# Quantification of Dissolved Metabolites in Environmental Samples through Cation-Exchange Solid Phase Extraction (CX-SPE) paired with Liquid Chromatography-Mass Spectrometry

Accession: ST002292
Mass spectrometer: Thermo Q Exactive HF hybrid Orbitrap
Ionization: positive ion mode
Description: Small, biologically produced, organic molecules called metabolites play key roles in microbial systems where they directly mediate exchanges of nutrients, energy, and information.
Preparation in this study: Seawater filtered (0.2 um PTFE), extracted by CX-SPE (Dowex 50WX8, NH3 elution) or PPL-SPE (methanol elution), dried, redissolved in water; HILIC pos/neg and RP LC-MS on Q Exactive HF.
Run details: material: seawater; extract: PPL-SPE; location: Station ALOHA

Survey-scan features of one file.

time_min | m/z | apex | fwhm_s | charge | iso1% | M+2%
2.24 | 123.081 | 2.1e5 | 8 | - | - | -
2.24 | 163.087 | 2.1e5 | 10 | - | - | -
2.24 | 192.102 | 2.1e5 | 5 | - | - | -
2.24 | 356.171 | 2.0e5 | 5 | - | - | -
2.24 | 266.139 | 2.0e5 | 5 | - | - | -
2.24 | 370.186 | 2.0e5 | 8 | - | - | -
2.24 | 208.097 | 2.0e5 | 11 | - | - | -
2.24 | 272.197 | 2.0e5 | 3 | - | - | -
2.24 | 222.113 | 2.0e5 | 15 | - | - | -
2.24 | 216.123 | 2.0e5 | 7 | - | - | -
2.24 | 237.123 | 2.0e5 | 6 | - | - | -
2.24 | 172.097 | 2.0e5 | 5 | - | - | -
2.24 | 225.123 | 1.9e5 | 5 | - | - | -
2.24 | 154.086 | 1.9e5 | 8 | - | - | -
2.24 | 384.201 | 1.9e5 | 8 | - | - | -
2.24 | 169.097 | 1.9e5 | 10 | - | - | -
2.24 | 243.134 | 1.9e5 | 5 | - | - | -
2.24 | 308.170 | 1.8e5 | 7 | - | - | -
2.24 | 382.186 | 1.8e5 | 6 | - | - | -
2.24 | 224.128 | 1.8e5 | 6 | - | - | -
2.24 | 265.155 | 1.8e5 | 7 | - | - | -
2.24 | 390.234 | 1.8e5 | 5 | - | - | -
2.24 | 404.249 | 1.8e5 | 4 | - | - | -
2.24 | 209.129 | 1.7e5 | 12 | - | - | -
2.24 | 264.123 | 1.7e5 | 6 | - | - | -
2.24 | 344.171 | 1.7e5 | 5 | - | - | -
2.24 | 448.275 | 1.7e5 | 6 | - | - | -
2.24 | 312.145 | 1.6e5 | 5 | - | - | -
2.24 | 136.076 | 1.6e5 | 11 | - | - | -
2.24 | 328.176 | 1.6e5 | 7 | - | - | -
2.24 | 398.180 | 1.6e5 | 5 | - | - | -
2.24 | 295.129 | 1.6e5 | 6 | - | - | -
2.24 | 342.155 | 1.6e5 | 5 | - | - | -
2.24 | 300.144 | 1.6e5 | 5 | - | - | -
2.24 | 249.124 | 1.6e5 | 8 | - | - | -
2.24 | 330.155 | 1.6e5 | 6 | - | - | -
2.24 | 260.150 | 1.6e5 | 7 | - | - | -
2.24 | 112.076 | 1.5e5 | 13 | - | - | -
2.25 | 151.097 | 8.0e6 | 4 | 1 | 6 | -
2.25 | 314.181 | 5.1e6 | 4 | - | - | -
2.25 | 124.087 | 3.0e6 | 6 | 1 | 6 | 4
2.25 | 168.123 | 2.5e6 | 4 | - | - | -
2.25 | 297.154 | 1.8e6 | 4 | - | - | -
2.25 | 196.154 | 1.1e6 | 4 | - | - | -
2.25 | 273.181 | 9.1e5 | 4 | - | - | -
2.25 | 89.060 | 9.0e5 | 4 | - | - | -
2.25 | 252.144 | 8.7e5 | 4 | - | - | -
2.25 | 190.107 | 8.2e5 | 4 | - | - | -
2.25 | 331.234 | 7.7e5 | 4 | - | - | -
2.25 | 298.186 | 7.5e5 | 5 | - | - | -
2.25 | 155.070 | 7.5e5 | 4 | - | - | -
2.25 | 166.086 | 7.3e5 | 5 | - | - | -
2.25 | 133.086 | 5.4e5 | 4 | - | - | -
2.25 | 152.071 | 5.3e5 | 4 | - | - | -
2.25 | 130.086 | 4.8e5 | 5 | - | - | -
2.25 | 228.123 | 4.5e5 | 4 | - | - | -
2.25 | 372.249 | 4.4e5 | 3 | - | - | -
2.25 | 156.102 | 3.8e5 | 5 | - | - | -
2.25 | 196.118 | 3.6e5 | 5 | - | - | -
2.25 | 194.118 | 3.5e5 | 33 | - | - | -
2.25 | 218.139 | 3.4e5 | 6 | - | - | -
2.25 | 181.097 | 3.3e5 | 6 | - | - | -
2.25 | 127.076 | 3.2e5 | 4 | - | - | -
2.25 | 199.108 | 3.2e5 | 13 | - | - | -
2.25 | 281.150 | 3.1e5 | 8 | - | - | -
2.25 | 170.118 | 3.1e5 | 9 | - | - | -
2.25 | 192.096 | 3.0e5 | 5 | - | - | -
2.25 | 388.218 | 2.9e5 | 6 | - | - | -
2.25 | 414.234 | 2.9e5 | 4 | - | - | -
2.25 | 110.060 | 2.8e5 | 8 | - | - | -
2.25 | 210.113 | 2.6e5 | 5 | - | - | -
2.25 | 173.082 | 2.5e5 | 4 | - | - | -
2.25 | 430.303 | 2.4e5 | 3 | - | - | -
2.25 | 188.092 | 2.3e5 | 4 | - | - | -
2.25 | 196.097 | 2.3e5 | 5 | - | - | -
2.25 | 236.128 | 2.2e5 | 5 | - | - | -
2.25 | 109.065 | 2.2e5 | 5 | - | - | -
2.25 | 267.134 | 2.2e5 | 5 | - | - | -
2.25 | 144.102 | 2.2e5 | 7 | - | - | -
2.25 | 186.113 | 2.1e5 | 7 | - | - | -
2.25 | 311.160 | 2.1e5 | 5 | - | - | -
2.25 | 202.108 | 2.1e5 | 6 | - | - | -
2.25 | 183.113 | 2.1e5 | 13 | - | - | -
2.25 | 234.134 | 2.1e5 | 4 | - | - | -
2.25 | 200.128 | 2.1e5 | 8 | - | - | -
2.25 | 372.223 | 2.0e5 | 8 | - | - | -
2.25 | 95.050 | 2.0e5 | 5 | - | - | -
2.25 | 275.160 | 2.0e5 | 5 | - | - | -
2.25 | 265.118 | 2.0e5 | 5 | - | - | -
2.25 | 252.123 | 1.9e5 | 5 | - | - | -
2.25 | 187.108 | 1.9e5 | 7 | - | - | -
2.25 | 370.207 | 1.9e5 | 6 | - | - | -
2.25 | 226.108 | 1.9e5 | 5 | - | - | -
2.25 | 182.118 | 1.8e5 | 12 | - | - | -
2.25 | 223.108 | 1.8e5 | 5 | - | - | -
2.25 | 251.139 | 1.8e5 | 6 | - | - | -
2.25 | 198.112 | 1.8e5 | 8 | - | - | -
2.25 | 238.108 | 1.8e5 | 5 | - | - | -
2.25 | 218.103 | 1.7e5 | 5 | - | - | -
2.25 | 325.139 | 1.7e5 | 5 | - | - | -
2.25 | 174.112 | 1.6e5 | 5 | - | - | -
2.25 | 211.108 | 1.6e5 | 6 | - | - | -
2.25 | 220.118 | 1.6e5 | 6 | - | - | -
2.25 | 220.097 | 1.5e5 | 5 | - | - | -
2.25 | 229.118 | 1.5e5 | 9 | - | - | -
2.25 | 328.196 | 1.5e5 | 9 | - | - | -
2.25 | 231.134 | 1.5e5 | 14 | - | - | -
2.27 | 253.128 | 2.7e6 | 4 | 1 | 10 | 7
2.27 | 270.155 | 1.9e6 | 5 | - | - | -
2.27 | 125.082 | 7.7e5 | 9 | - | - | -
2.27 | 225.133 | 5.7e5 | 5 | - | - | -
2.27 | 235.118 | 2.0e5 | 4 | - | - | -
2.27 | 207.123 | 1.7e5 | 6 | - | - | -
2.27 | 188.128 | 1.7e5 | 5 | - | - | -
2.30 | 171.113 | 2.4e6 | 557 | 1 | 10 | -
2.32 | 225.207 | 1.9e5 | 59 | - | - | -
2.55 | 87.092 | 5.8e5 | 4 | - | - | -
2.55 | 96.045 | 1.7e5 | 18 | - | - | -
2.68 | 209.102 | 4.4e5 | 22 | 1 | 10 | -
2.68 | 226.128 | 1.6e5 | 20 | - | - | -
2.70 | 254.160 | 2.9e5 | 22 | - | - | -
2.84 | 144.982 | 1.5e6 | 11 | 1 | 5 | 45
2.84 | 411.989 | 7.7e5 | 11 | 1 | 8 | 43
2.84 | 429.016 | 7.4e5 | 11 | 1 | 5 | 45
2.84 | 162.009 | 3.6e5 | 10 | - | - | -
2.84 | 353.936 | 3.4e5 | 12 | - | - | -
2.84 | 456.027 | 2.7e5 | 12 | - | - | -
2.84 | 233.915 | 2.1e5 | 7 | - | - | -
2.84 | 370.963 | 2.1e5 | 11 | - | - | -
2.84 | 250.941 | 2.0e5 | 6 | - | - | -
2.84 | 235.913 | 1.8e5 | 7 | - | - | -
2.84 | 397.974 | 1.8e5 | 12 | - | - | -
2.84 | 164.007 | 1.7e5 | 11 | - | - | -
2.98 | 85.077 | 3.7e5 | 4 | - | - | -
3.01 | 296.046 | 7.2e5 | 251 | - | - | -
3.20 | 253.128 | 2.4e5 | 13 | 1 | 16 | -
3.20 | 138.128 | 2.3e5 | 24 | 1 | 11 | -
3.20 | 154.032 | 2.1e5 | 16 | - | - | -
3.26 | 239.175 | 6.3e5 | 37 | - | - | -
3.34 | 382.130 | 1.8e5 | 250 | - | - | -
3.43 | 121.040 | 7.7e5 | 49 | 1 | 7 | -
3.43 | 139.050 | 5.0e5 | 50 | - | - | -
3.45 | 354.099 | 3.0e5 | 251 | - | - | -
3.59 | 153.074 | 1.9e6 | 17 | 1 | 8 | -
3.60 | 171.084 | 2.8e6 | 17 | 1 | 8 | 1
3.70 | 172.091 | 1.6e5 | 11 | - | - | -
3.81 | 209.102 | 3.0e5 | 17 | 1 | 9 | -
3.81 | 254.160 | 2.1e5 | 18 | 1 | 14 | -
3.89 | 150.113 | 2.9e5 | 5 | - | - | -
3.90 | 111.092 | 3.8e5 | 6 | - | - | -
3.92 | 110.060 | 1.9e5 | 20 | - | - | -
4.14 | 87.092 | 2.0e5 | 4 | - | - | -
4.28 | 265.004 | 2.2e5 | 294 | - | - | -
4.33 | 309.041 | 2.7e6 | 363 | 1 | 4 | -
4.66 | 130.159 | 1.9e6 | 28 | 1 | 10 | -
4.71 | 383.153 | 3.5e5 | 33 | - | - | -
4.71 | 91.030 | 3.5e5 | 131 | - | - | -
4.77 | 245.026 | 1.6e5 | 10 | - | - | -
4.86 | 140.071 | 1.5e5 | 27 | - | - | -
5.08 | 96.045 | 1.7e5 | 19 | - | - | -
5.10 | 166.086 | 5.5e5 | 20 | 1 | 10 | -
5.11 | 120.081 | 6.1e5 | 19 | 1 | 9 | -
5.11 | 136.062 | 2.0e5 | 18 | - | - | -
5.21 | 174.137 | 2.2e5 | 21 | - | - | -
5.22 | 128.131 | 1.8e5 | 18 | - | - | -
5.32 | 116.107 | 1.6e5 | 7 | - | - | -
5.46 | 250.988 | 2.4e6 | 374 | - | - | -
5.46 | 116.107 | 2.9e5 | 19 | 1 | 8 | -
5.65 | 274.274 | 1.9e5 | 444 | 1 | 23 | -
5.70 | 400.244 | 1.6e5 | 333 | - | - | -
5.79 | 276.196 | 2.1e5 | 508 | - | - | -
6.00 | 199.127 | 5.2e5 | 25 | - | - | -
6.00 | 125.082 | 4.3e5 | 267 | - | - | -
6.06 | 141.074 | 6.5e6 | 25 | 1 | 7 | 2
6.06 | 142.080 | 2.0e6 | 25 | 1 | 7 | -
6.06 | 138.055 | 3.0e5 | 25 | 1 | 8 | -
6.28 | 87.056 | 2.7e5 | 89 | - | - | -
6.59 | 91.030 | 3.4e5 | 24 | - | - | -
6.86 | 132.102 | 1.1e6 | 16 | 1 | 7 | -
6.86 | 86.097 | 3.3e5 | 17 | - | - | -
6.86 | 431.287 | 2.3e5 | 18 | 1 | 21 | -
6.86 | 373.233 | 1.9e5 | 21 | 1 | 20 | -
6.88 | 137.046 | 1.9e5 | 16 | - | - | -
6.99 | 91.030 | 3.0e5 | 8 | - | - | -
7.08 | 87.092 | 1.8e6 | 3 | - | - | -
7.08 | 101.071 | 1.3e6 | 5 | - | - | -
7.08 | 98.072 | 1.0e6 | 6 | - | - | -
7.08 | 73.077 | 9.6e5 | 5 | - | - | -
7.08 | 111.092 | 8.4e5 | 5 | - | - | -
7.08 | 85.077 | 4.7e5 | 5 | - | - | -
7.08 | 126.103 | 3.2e5 | 6 | - | - | -
7.08 | 140.082 | 2.6e5 | 6 | - | - | -
7.08 | 122.071 | 2.3e5 | 6 | - | - | -
7.08 | 102.067 | 2.0e5 | 5 | - | - | -
7.08 | 129.102 | 1.9e5 | 5 | - | - | -
7.08 | 137.082 | 1.8e5 | 6 | - | - | -
7.08 | 115.087 | 1.7e5 | 5 | - | - | -
7.08 | 154.097 | 1.7e5 | 7 | - | - | -
7.08 | 127.087 | 1.6e5 | 6 | - | - | -
7.08 | 103.087 | 1.6e5 | 5 | - | - | -
